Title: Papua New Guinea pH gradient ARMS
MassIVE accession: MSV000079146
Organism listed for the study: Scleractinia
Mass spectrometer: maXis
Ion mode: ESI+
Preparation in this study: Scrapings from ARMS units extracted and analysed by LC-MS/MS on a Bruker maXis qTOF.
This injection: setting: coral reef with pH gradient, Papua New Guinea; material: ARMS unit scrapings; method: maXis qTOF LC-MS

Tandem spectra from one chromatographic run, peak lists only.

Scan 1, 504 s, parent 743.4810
strong (>30%): 327.2258 743.4913
medium (5-30%): 164.9216 200.9552 226.9479 252.1339 309.1213 328.2262 336.9249 351.2118 381.2951 398.3320 413.2898 437.2175 463.2010 502.3370 541.1899 623.4255 635.1479 673.4376 686.3525 741.4885

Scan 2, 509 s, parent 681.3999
strong (>30%): 206.1524 216.9371 273.1560 295.1839 327.2361 330.3822 341.2944 362.9340 377.1635 377.2465 380.1921 392.2344 510.2858 527.3138 556.8534 603.3892 605.3854 606.2721 621.3906 653.4089 664.4386 679.4017

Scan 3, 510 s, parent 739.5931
strong (>30%): 381.2962 382.3041
medium (5-30%): 169.1242 305.2355 316.2229 342.9104 377.3632 381.2591 383.2835 398.8961 409.2576 455.2323 466.9158 482.1981 485.2358 535.2245 544.8397 570.4089 596.2825 624.8823 681.4133 736.4870

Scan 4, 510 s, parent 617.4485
strong (>30%): 617.4539
medium (5-30%): 131.0946 194.9252 251.1583 259.1631 262.9261 265.1988 268.9424 270.9828 277.1804 279.2019 307.1613 315.2330 323.1296 327.2354 336.9185 339.1176 340.3611 354.8914 482.8101 539.6215 615.4534

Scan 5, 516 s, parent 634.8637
strong (>30%): 158.9606 226.9516
medium (5-30%): 167.0838 205.1515 223.1315 228.9602 294.9287 327.0494 353.2354 362.9267 363.9254 431.9098 492.8871 552.2812 558.2184 566.4302 569.3992 575.3510 621.2781 631.4891 632.4787 633.0154

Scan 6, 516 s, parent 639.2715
strong (>30%): 507.2697 535.2663 552.2737 553.2715 579.2628 595.2894 621.2692 622.2814
medium (5-30%): 128.9502 149.9652 171.0816 177.1185 184.0747 232.0689 232.0962 438.2143 503.2525 552.3990 563.2407 563.2737 580.2739 637.4742

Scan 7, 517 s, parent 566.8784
strong (>30%): 158.9631 226.9510
medium (5-30%): 90.9797 104.1079 105.9496 128.9502 223.1457 227.9655 228.9566 252.8742 264.9270 291.1904 294.9518 302.2944 336.9336 349.2010 411.2576 433.3037 461.2784 473.3548 547.2378 564.3622

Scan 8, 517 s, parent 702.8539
strong (>30%): 226.9501 362.9236
medium (5-30%): 158.9652 164.0081 191.1429 201.1005 216.9198 228.9506 264.9302 283.2172 294.9442 327.9165 371.1585 378.9015 466.8864 507.3773 583.4069 619.4077 620.5078 635.3793 658.8441 699.9661

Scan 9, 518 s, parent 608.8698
strong (>30%): 200.9517
medium (5-30%): 158.9687 211.0794 216.9137 226.9438 249.1564 250.1533 265.9579 268.9359 320.1565 325.1973 336.9167 336.9698 339.8622 369.2512 399.0792 446.9309 507.3634 572.9788 576.9923 589.4791 605.4222

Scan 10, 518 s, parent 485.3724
strong (>30%): 107.0483 194.9309 275.8898 377.1908 380.2234 437.1938 450.2568 483.2696

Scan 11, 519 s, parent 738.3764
strong (>30%): 738.3870
medium (5-30%): 158.9622 174.9580 226.9486 262.9150 276.9446 284.1582 375.3214 378.2845 425.2040 430.9270 466.8719 496.3543 507.2994 550.2547 631.2103 634.7202 646.2643 648.4721 687.5403 735.5009 736.5287

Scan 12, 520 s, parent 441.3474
strong (>30%): 441.3534
medium (5-30%): 90.9756 225.1563 241.1847 258.8679 287.2261 320.2198 323.7124 385.2324 395.2903 426.2717

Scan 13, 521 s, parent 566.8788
strong (>30%): 158.9590 226.9511
medium (5-30%): 93.0719 131.0876 141.1232 159.9702 163.1449 206.9274 230.9239 270.2755 278.9092 288.9223 329.2002 365.2386 385.2339 399.2220 448.8975 477.3199 525.3890 564.4267 565.2205 565.3428

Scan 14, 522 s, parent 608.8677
strong (>30%): 158.9631 200.9529
medium (5-30%): 107.9710 169.0990 199.0207 226.9495 265.9544 294.9355 320.1754 336.9302 337.1975 338.8477 357.2099 358.8744 378.9102 402.8306 514.9108 541.2289 552.2485 571.4288 576.3873 590.3995

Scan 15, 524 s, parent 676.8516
strong (>30%): 200.9512 336.9242
medium (5-30%): 129.9867 158.9691 226.9518 268.9417 269.9584 272.2010 273.9738 288.9205 289.1540 310.9275 337.9438 362.8824 385.1541 402.8950 404.9164 506.3039 563.2380 608.3842 635.4219 642.9340

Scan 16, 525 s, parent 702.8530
strong (>30%): 226.9504 362.9253
medium (5-30%): 158.9806 164.0059 261.1413 265.9684 294.9430 363.9290 367.8730 430.8390 435.1293 438.3652 438.8987 461.1811 483.3498 498.9180 567.9134 623.8997 660.2869 660.3994 669.2564 700.5099

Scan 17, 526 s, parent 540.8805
strong (>30%): 200.9523
medium (5-30%): 130.9009 158.9641 171.1100 176.9885 201.9506 203.9551 226.9491 242.9316 310.9189 310.9435 335.9037 336.1517 336.9264 377.1983 418.3015 421.2456 423.8885 469.3142 470.2632 497.3889 499.3750

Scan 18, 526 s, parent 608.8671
strong (>30%): 200.9522
medium (5-30%): 107.0853 129.9872 158.9550 219.1087 235.1378 242.9440 268.9456 293.3096 310.1368 310.6873 310.9291 317.2039 336.9301 341.2355 378.9242 474.3159 505.2986 537.2590 605.3903 606.3308 606.4092

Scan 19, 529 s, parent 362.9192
strong (>30%): 90.9797 158.9632 226.9462
medium (5-30%): 91.0424 133.1007 148.9433 193.0821 235.1259 301.1122

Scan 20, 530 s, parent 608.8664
strong (>30%): 200.9521
medium (5-30%): 175.9522 177.0310 200.9169 201.9507 226.9513 238.9558 249.1533 252.8803 267.1276 269.9585 310.9226 336.9201 337.9203 341.1438 378.9071 379.9246 423.8232 493.3008 538.2495 564.2230 592.2462

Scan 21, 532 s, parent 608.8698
strong (>30%): 200.9501
medium (5-30%): 149.1321 158.9644 197.9817 226.9482 227.9615 242.9337 243.9367 248.0727 293.2097 310.9253 315.1537 328.2032 336.9249 337.8493 339.1859 361.2810 370.2408 451.2017 509.2278 606.3775 607.3434

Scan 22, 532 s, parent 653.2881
strong (>30%): 158.9601 226.9476 566.2873 567.2870 593.2700 621.2677 653.2947
medium (5-30%): 243.9380 336.9340 406.1898 505.2654 507.2692 520.3812 533.2536 551.2623 563.2519 565.2722 586.0604 589.2349 594.2770 622.2645 651.4288

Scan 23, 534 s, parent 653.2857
strong (>30%): 226.9475 566.2837 567.2827 653.2949
medium (5-30%): 175.9495 197.0985 200.9501 243.9369 298.1696 298.9124 309.2087 339.1175 521.2870 530.8959 561.2634 563.4760 565.2916 568.2837 593.3943 594.2866 621.2695 636.2968

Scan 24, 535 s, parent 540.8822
strong (>30%): 200.9518
medium (5-30%): 129.9896 149.0597 162.9416 174.9504 191.0683 201.9563 202.9596 226.9504 242.9253 265.9577 336.9294 342.1700 353.9846 473.2935 478.3032 517.2869 521.5506 537.1230 537.4829 538.5908 539.3347

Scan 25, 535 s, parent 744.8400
strong (>30%): 200.9502 208.9134 336.9270 403.2325 404.9175 470.3668 472.8952 473.8825 482.2417 498.9214
medium (5-30%): 158.9618 243.9438 265.9617 270.9926 340.1959 351.2825 390.9229 449.1887 477.2505 498.8903 650.8625 675.2759

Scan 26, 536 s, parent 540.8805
strong (>30%): 200.9518
medium (5-30%): 142.9357 158.9806 174.9490 201.0726 226.9545 239.9635 271.9772 281.1683 310.9214 339.1259 362.9196 405.2665 417.2940 442.4749 453.2782 473.3340 499.3454 503.3872 504.7545 513.1551 539.3226

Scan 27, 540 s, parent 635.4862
strong (>30%): 226.9487 329.2412 605.2722
medium (5-30%): 158.9632 213.1457 239.0908 287.1487 294.9178 330.2457 336.9363 344.2491 347.3467 362.9197 413.2487 517.3588 524.3216 529.1771 546.2322 557.2331 595.2761 606.2849 633.1511

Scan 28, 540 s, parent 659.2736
strong (>30%): 200.9534 203.1822 207.1360 218.9226 222.1767 226.9455 303.1485 315.2000 321.2568 347.2498 361.2058 393.2982 421.3057 439.2213 477.3275 489.3774 541.2115 542.2120 552.8156 642.5253 643.4993 657.4476

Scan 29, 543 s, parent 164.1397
strong (>30%): 134.0944 135.1026 148.1131
medium (5-30%): 106.0664 107.0711 120.0671 120.0859 121.0785 122.0923 135.9283 136.1093 136.1674 146.0983 149.1210

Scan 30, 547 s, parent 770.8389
strong (>30%): 226.9505 362.9230 430.9169
medium (5-30%): 185.1100 207.9910 218.9231 227.9636 294.9386 294.9856 363.9370 385.0231 401.1889 416.8537 472.8995 479.8452 498.9107 511.9234 521.8233 633.4384 751.5073 752.5934 770.8344

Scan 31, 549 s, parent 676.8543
strong (>30%): 200.9517 226.9525 336.9263 675.2745
medium (5-30%): 158.9576 184.1178 200.9875 221.1197 223.0981 242.9535 262.2547 265.9515 310.9262 337.9351 345.3474 404.9292 472.9064 514.8766 560.2452 568.5002 602.2415 643.2493

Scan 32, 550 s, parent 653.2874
strong (>30%): 226.9531 381.2771 579.2632 593.2695 594.2784 621.2761
medium (5-30%): 135.0018 149.1305 158.9676 242.9345 243.9405 244.9214 265.9550 310.9307 315.1591 317.1692 336.9301 382.9453 533.3670 535.2732 568.8663 622.2774

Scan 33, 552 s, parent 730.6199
strong (>30%): 393.2963 394.2989
medium (5-30%): 226.9514 254.8943 352.9114 378.9403 381.2800 388.8722 393.4451 395.3076 395.3708 456.8395 461.0435 662.3635 704.7448
weak (<5%): 200.9453 209.0720 361.3284 393.7303 396.2431 420.8828 459.8818

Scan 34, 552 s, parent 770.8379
strong (>30%): 226.9505 362.9250 430.9134
medium (5-30%): 158.9601 206.0128 265.9679 294.9392 295.9333 329.2442 363.9379 364.9260 380.3052 381.2903 393.2881 399.1949 400.2056 413.2604 430.2353 430.8175 430.9580 498.8970 655.4210

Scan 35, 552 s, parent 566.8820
strong (>30%): 158.9625 226.9514
medium (5-30%): 90.9774 121.0632 159.9680 173.0710 221.1285 228.9536 294.9348 362.9207 393.2916 429.2946 435.2240 466.2717 496.3117 504.2442 505.2380 505.2693 538.2177 563.2691 564.2683 565.2623

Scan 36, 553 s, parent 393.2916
strong (>30%): 149.0242 393.2962
medium (5-30%): 148.9646 150.0266 151.0291 164.9364 167.0305 237.1127 281.1714 282.1734 288.0832 344.0639
weak (<5%): 147.1122 149.1079

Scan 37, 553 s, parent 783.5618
strong (>30%): 393.2966 413.2657
medium (5-30%): 394.2996 395.3008 414.2700
weak (<5%): 415.2784

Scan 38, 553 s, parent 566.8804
strong (>30%): 158.9612 226.9495 564.2652
medium (5-30%): 152.0482 159.1152 174.0797 184.8984 227.0782 227.9506 228.9586 294.9550 295.9152 301.1351 349.1437 393.2958 430.9189 433.2148 477.2535 532.2527 536.2656 565.2947 565.3471

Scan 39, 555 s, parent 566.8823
strong (>30%): 158.9591 226.9480
medium (5-30%): 121.0993 143.0866 149.0927 157.1000 174.0789 227.2684 227.9512 241.1248 294.9464 362.9205 481.2423 523.4030 532.2229 549.2346 564.2831 565.2634
weak (<5%): 224.0872 228.9577 294.8810 396.2860

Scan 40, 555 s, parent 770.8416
strong (>30%): 226.9461 362.9260 430.9157 498.8972
medium (5-30%): 150.1346 393.3083 399.2073 403.2976 409.2305 413.2637 414.3434 491.3893 500.9159 566.8823 567.8717 634.8402 634.8705 702.8619 705.5154 737.4704 760.8439 766.8337

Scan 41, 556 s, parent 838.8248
strong (>30%): 226.9496 362.9232 430.9102
medium (5-30%): 158.9648 217.1023 227.9572 289.1757 294.9385 363.9233 413.2526 430.6633 431.9214 443.9225 496.8867 498.8998 582.9005 583.3907 634.4897 704.4044 764.4150 798.4946 823.4995

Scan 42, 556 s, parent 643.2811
strong (>30%): 158.9586 643.2896
medium (5-30%): 200.9560 221.0748 341.1762 355.1871 365.9383 369.2737 375.1557 411.3976 446.9001 447.9066 454.3233 472.4532 472.9161 511.9362 514.8718 520.3234 563.2626 579.4030 581.4503 603.3735

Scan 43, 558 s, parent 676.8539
strong (>30%): 200.9547 226.9509 336.9283 404.9173 472.9101
medium (5-30%): 220.1628 270.9677 333.9494 393.2934 401.9405 404.9789 405.9149 430.9149 446.9034 473.9109 538.4642 540.8661 543.4171 545.7485 607.4026 674.5555 675.2793

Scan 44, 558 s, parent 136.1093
strong (>30%): 120.0818 121.0893 136.1132
medium (5-30%): 93.0575 106.0667 116.0794 122.0928 134.0959
weak (<5%): 123.9335 124.0709

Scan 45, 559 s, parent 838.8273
strong (>30%): 226.9538 362.9280 430.9183
medium (5-30%): 158.9636 193.0383 217.1079 294.9374 363.9481 404.9144 411.1860 431.9221 432.9237 443.9166 465.2419 473.9061 498.8989 500.9258 521.4799 552.8519 566.8944 577.4963 786.8276

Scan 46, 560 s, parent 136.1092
strong (>30%): 120.0807 121.0885 136.1131
medium (5-30%): 91.0546 94.0655 106.0653 106.0931 108.0825 118.0667 119.0700 120.0318 121.1311 122.0925 134.0948

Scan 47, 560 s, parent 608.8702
strong (>30%): 200.9532
medium (5-30%): 126.9512 158.9654 174.9323 182.8913 197.9800 202.9874 226.9523 227.9640 228.9476 267.1734 268.8579 279.1292 311.9414 336.9244 378.9225 393.2959 446.9061 463.3625 471.3652 495.3501 606.8857

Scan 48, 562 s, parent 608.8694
strong (>30%): 200.9509 226.9514
medium (5-30%): 116.0513 129.9850 141.1258 197.9744 201.9623 202.9562 235.1290 265.9289 265.9516 267.2059 268.9408 268.9950 301.0708 336.9239 446.8935 448.9237 476.2431 490.3089 554.8132 606.4691

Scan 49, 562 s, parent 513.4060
strong (>30%): 107.9667 128.9525 140.1463 158.9617 200.9475 226.9516 306.9107 336.8021 361.2717 444.8134
medium (5-30%): 121.1004 175.9524 385.7857 408.7672 450.4937 471.4170 475.0061 510.5653 510.5968

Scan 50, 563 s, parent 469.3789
strong (>30%): 107.0464 128.9526 197.9755 200.9526 467.2995
medium (5-30%): 128.0794 129.9852 150.0652 194.9978 265.9550 270.8883 271.8227 304.8537 348.9037 411.2336 420.3115 428.2356 439.1358 466.5297

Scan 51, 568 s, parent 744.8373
strong (>30%): 200.9525 226.9491 336.9293
medium (5-30%): 227.9582 265.9585 337.9373 362.9288 373.1363 375.9249 384.2124 404.9198 405.9198 472.9100 477.0301 481.0551 507.8847 582.9127 645.3520 679.2608 742.4894 742.6102 742.7187

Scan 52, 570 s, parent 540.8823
strong (>30%): 200.9507 336.9318
medium (5-30%): 135.0361 158.9656 174.9531 181.0839 197.9851 203.1457 225.0191 226.9447 226.9788 242.9282 265.9574 270.9825 271.0579 294.8691 307.1610 345.2469 384.8861 475.2564 531.7441 538.2532

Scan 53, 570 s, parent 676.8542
strong (>30%): 200.9516 226.9491 336.9265
medium (5-30%): 202.9585 203.1968 265.9718 268.9353 279.1817 302.8337 334.9666 337.9327 353.1647 404.9174 405.9222 446.9134 447.9085 475.2738 608.8763 611.4917 632.3364 632.9871 674.5101

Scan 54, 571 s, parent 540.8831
strong (>30%): 200.9521
medium (5-30%): 129.9825 134.0181 135.0014 158.9603 173.0757 174.9502 198.9411 201.9617 202.1173 203.2535 226.9549 242.9127 243.9374 252.8768 267.9507 294.1347 299.1117 310.9185 382.8896 475.4170 539.3434

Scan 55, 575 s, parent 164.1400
strong (>30%): 134.0962 135.1026
medium (5-30%): 106.0660 119.0587 120.0780 121.0846 132.0782 134.9550 136.1085 137.1137 146.0689 146.0943 146.1194 148.1119 149.1188 150.0817 151.0927 164.1406

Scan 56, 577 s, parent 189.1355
strong (>30%): 134.0961 149.1199
medium (5-30%): 109.0733 118.9610 135.0992 147.0905 148.1080 159.0975 172.1055 173.0965

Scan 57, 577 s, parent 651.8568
strong (>30%): 158.9600 226.9512 243.9376
medium (5-30%): 111.1260 174.9500 200.9519 263.1990 265.9636 267.1691 307.2723 330.2440 336.9198 379.9155 430.9132 446.9213 452.3780 467.2502 493.1541 530.8031 599.9316 649.4648 650.2774

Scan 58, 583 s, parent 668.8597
strong (>30%): 200.9595 226.9505 294.9315 430.9189
medium (5-30%): 158.9624 227.9550 243.9381 249.1505 298.1290 362.9238 381.0859 381.2918 393.2922 404.9145 431.9149 432.9270 463.2127 464.8976 498.9140 529.8978 536.8798 570.0440

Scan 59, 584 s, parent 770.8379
strong (>30%): 226.9486 362.9259 430.9115
medium (5-30%): 158.9626 200.9488 227.9548 294.9372 363.9387 364.9273 364.9754 413.3047 420.9790 431.9284 449.8247 498.8974 498.9274 566.8749 592.4430 598.8497 634.8731 641.1388 671.3856

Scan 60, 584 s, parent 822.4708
strong (>30%): 822.4832
medium (5-30%): 135.0035 158.9619 226.9487 242.9309 294.9438 359.1700 393.2825 430.9119 435.3135 472.8854 472.9174 574.8460 604.3168 617.4008 634.8829 651.8768 676.8784 738.4523 744.8641 749.6733 786.8337

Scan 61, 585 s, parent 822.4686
strong (>30%): 822.4799
medium (5-30%): 153.0683 226.9499 242.9285 285.8950 326.8996 336.9254 338.9296 362.9055 363.9380 444.8827 446.8914 464.9039 472.9088 473.2661 489.8925 598.8494 660.2263 741.8630 751.5378 760.8415 809.8260

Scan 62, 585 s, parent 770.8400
strong (>30%): 226.9483 362.9270 430.9124
medium (5-30%): 158.9622 227.9582 294.9377 363.9310 364.9296 375.1860 394.2973 431.9173 447.8849 461.3319 498.8961 503.4154 566.8952 634.8843 636.2698 637.2772 640.8312 641.1033 703.8489

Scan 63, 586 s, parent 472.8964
strong (>30%): 200.9497
medium (5-30%): 129.9845 132.9900 133.0060 134.9991 158.9595 174.9341 197.9791 198.1443 201.9613 241.1876 243.9431 286.1273 337.1330 401.4828 412.3543 427.2785 427.7271 470.3913 471.2377 471.3380
